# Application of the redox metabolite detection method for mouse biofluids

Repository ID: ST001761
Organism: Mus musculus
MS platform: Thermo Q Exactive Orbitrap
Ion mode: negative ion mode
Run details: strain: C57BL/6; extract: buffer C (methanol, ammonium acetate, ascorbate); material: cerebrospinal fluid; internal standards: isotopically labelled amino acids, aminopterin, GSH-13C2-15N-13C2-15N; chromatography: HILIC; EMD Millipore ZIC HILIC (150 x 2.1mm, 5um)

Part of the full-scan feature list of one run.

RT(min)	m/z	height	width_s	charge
8.22	388.987	2.0e4	14	-
8.22	296.015	1.8e4	14	-
8.22	246.020	1.7e4	6	-
8.25	303.034	9.6e4	15	-
8.25	217.048	3.7e4	20	-
8.25	117.056	2.6e4	11	-
8.25	360.992	2.5e4	9	-
8.25	247.994	2.1e4	11	-
8.28	145.022	9.4e4	8	-
8.28	371.066	6.1e4	49	1
8.28	222.992	5.5e4	11	-
8.28	148.022	3.4e4	14	-
8.28	248.978	2.7e4	11	-
8.28	282.913	2.5e4	5	-
8.30	96.977	1.2e5	9	-
8.30	359.024	6.7e4	13	1
8.30	145.023	6.0e4	12	-
8.30	169.087	5.2e4	27	-
8.30	93.019	3.6e4	6	-
8.30	145.002	3.3e4	6	-
8.30	163.113	3.1e4	42	-
8.30	194.082	3.1e4	27	-
8.30	153.092	2.9e4	33	-
8.30	212.002	2.9e4	8	-
8.30	182.075	2.5e4	15	-
8.30	370.977	2.4e4	5	-
8.30	336.057	1.9e4	20	-
8.30	94.038	1.8e4	11	-
8.30	332.032	1.8e4	3	-
8.30	139.077	1.8e4	6	-
8.30	192.103	1.7e4	17	-
8.32	312.010	3.3e4	12	-
8.33	313.018	9.9e4	9	-
8.33	155.108	5.2e4	48	-
8.33	152.035	4.2e4	42	-
8.33	94.993	3.6e4	47	-
8.33	135.945	2.8e4	41	-
8.33	131.071	2.4e4	36	-
8.33	140.035	2.0e4	14	-
8.33	372.972	2.0e4	3	-
8.33	112.040	2.0e4	8	-
8.35	341.013	2.3e4	11	-
8.35	111.020	3.0e4	38	-
8.35	182.010	2.7e4	17	-
8.35	159.103	2.5e4	21	-
8.35	145.061	2.5e4	6	-
8.35	86.025	2.1e4	14	-
8.35	141.056	2.1e4	23	-
8.35	267.012	1.7e4	8	-
8.37	246.026	7.7e4	18	-
8.38	307.048	1.6e5	3	-
8.38	334.047	1.2e5	3	-
8.38	363.038	9.9e4	3	-
8.38	319.031	9.6e4	12	1
8.38	134.046	9.0e4	20	-
8.38	172.958	7.7e4	33	-
8.38	380.065	4.2e4	3	-
8.38	198.986	3.8e4	14	-
8.38	185.118	3.6e4	44	-
8.38	306.051	3.6e4	3	-
8.38	160.025	3.6e4	33	-
8.38	302.052	3.4e4	6	-
8.38	122.968	3.3e4	30	-
8.38	358.040	2.8e4	13	-
8.38	96.985	2.7e4	38	-
8.38	294.179	2.6e4	16	-
8.38	362.054	2.4e4	3	-
8.38	162.013	2.4e4	14	-
8.38	362.042	2.3e4	4	-
8.38	352.070	2.3e4	5	-
8.38	352.053	2.2e4	8	-
8.38	121.041	2.1e4	23	-
8.38	332.062	2.1e4	5	-
8.38	152.044	1.9e4	6	-
8.38	249.171	1.7e4	18	-
8.40	199.134	3.8e4	26	-
8.40	261.073	3.7e4	9	-
8.40	155.071	3.2e4	39	-
8.40	183.103	2.9e4	27	-
8.40	137.967	2.7e4	26	-
8.40	123.045	2.5e4	11	-
8.40	130.087	1.9e4	24	-
8.40	206.950	1.7e4	14	-
8.43	185.013	4.5e4	15	-
8.43	198.954	4.0e4	20	-
8.43	165.997	2.6e4	20	-
8.43	338.073	2.4e4	18	-
8.43	137.036	2.3e4	6	-
8.43	223.077	2.0e4	5	-
8.43	156.030	1.8e4	11	-
8.45	96.977	9.5e4	6	-
8.45	157.051	2.4e4	29	-
8.45	145.087	1.7e4	12	-
8.48	234.158	3.5e4	5	-
8.48	93.019	3.3e4	21	-
8.48	290.088	3.3e4	15	-
8.48	188.939	3.0e4	12	-
8.48	199.098	2.9e4	36	-
8.48	125.061	2.4e4	30	-
8.48	212.018	2.2e4	20	-
8.48	277.145	2.1e4	38	-
8.48	228.932	2.1e4	11	-
8.48	257.240	1.7e4	12	-
8.50	114.020	6.9e4	27	-
8.50	92.025	3.3e4	42	-
8.50	125.900	2.4e4	24	-
8.50	162.960	2.4e4	8	-
8.50	105.056	2.3e4	23	-
8.50	100.004	2.0e4	20	-
8.50	265.164	2.0e4	15	-
8.50	233.191	2.0e4	20	-
8.53	355.052	1.3e5	21	-
8.53	305.052	6.5e4	18	-
8.53	154.947	3.7e4	26	-
8.53	294.993	3.1e4	24	-
8.53	151.001	2.2e4	8	-
8.53	142.015	2.1e4	12	-
8.53	280.207	1.8e4	11	-
8.53	250.153	1.7e4	5	-
8.55	348.057	2.6e4	14	-
8.55	156.943	3.5e4	21	-
8.55	140.978	2.6e4	18	-
8.55	231.051	2.6e4	6	-
8.55	212.002	2.5e4	17	-
8.55	112.999	2.3e4	35	-
8.55	74.994	2.1e4	26	-
8.55	234.984	2.1e4	9	-
8.55	269.212	2.0e4	9	-
8.55	369.008	1.8e4	5	-
8.55	123.009	1.7e4	14	-
8.58	229.997	5.0e4	20	-
8.58	145.020	3.5e4	9	-
8.58	112.012	3.5e4	38	-
8.58	116.960	3.3e4	33	-
8.58	91.040	3.1e4	38	-
8.58	123.020	2.4e4	12	-
8.58	151.051	1.8e4	8	-
8.58	266.151	1.8e4	5	-
8.60	313.004	1.7e4	11	-
8.60	141.031	1.1e5	17	-
8.60	124.040	3.1e4	23	-
8.60	100.012	3.0e4	15	-
8.60	361.008	2.3e4	12	-
8.60	123.056	2.3e4	21	-
8.60	364.053	2.1e4	8	-
8.60	259.045	2.1e4	6	-
8.60	353.061	2.0e4	4	-
8.60	280.067	1.8e4	17	-
8.60	356.056	1.8e4	20	-
8.60	270.252	1.8e4	35	-
8.63	152.981	9.4e4	30	-
8.63	202.055	6.1e4	14	-
8.63	74.025	2.4e4	6	-
8.63	282.033	2.2e4	12	-
8.63	415.061	2.1e4	14	-
8.63	275.054	2.0e4	11	-
8.63	310.104	2.0e4	12	-
8.63	261.061	1.7e4	5	-
8.65	187.061	3.2e4	17	-
8.65	192.973	3.0e4	17	-
8.65	221.182	2.7e4	5	-
8.65	205.053	2.7e4	8	-
8.65	168.013	2.7e4	36	-
8.65	387.019	2.6e4	22	-
8.65	229.000	2.5e4	15	-
8.65	201.113	2.2e4	11	-
8.65	77.970	2.1e4	18	-
8.65	236.005	2.0e4	16	-
8.65	293.051	1.8e4	17	-
8.65	398.058	1.8e4	9	-
8.65	500.126	1.8e4	8	-
8.65	123.045	1.7e4	11	-
8.65	379.089	1.7e4	14	-
8.67	292.068	1.7e4	9	-
8.68	461.131	1.0e5	11	-
8.68	254.015	1.0e5	18	-
8.68	283.030	8.9e4	17	-
8.68	234.062	5.7e4	12	-
8.68	366.109	4.8e4	9	-
8.68	153.017	4.6e4	20	-
8.68	351.074	4.1e4	11	-
8.68	249.025	4.1e4	18	-
8.68	330.081	3.5e4	11	-
8.68	483.113	3.1e4	9	-
8.68	239.202	3.0e4	4	-
8.68	394.080	2.7e4	7	-
8.68	390.982	2.4e4	6	-
8.68	475.057	2.3e4	8	-
8.68	125.097	2.0e4	9	-
8.68	396.096	2.0e4	12	-
8.68	353.036	1.9e4	6	-
8.68	309.064	1.7e4	6	-
8.68	228.932	1.7e4	9	-
8.70	367.106	1.6e5	12	1
8.70	335.043	8.8e4	5	1
8.70	378.073	5.5e4	12	-
8.70	380.048	4.2e4	17	1
8.70	307.048	2.6e4	6	-
8.70	378.086	2.4e4	12	-
8.70	143.035	1.4e5	29	-
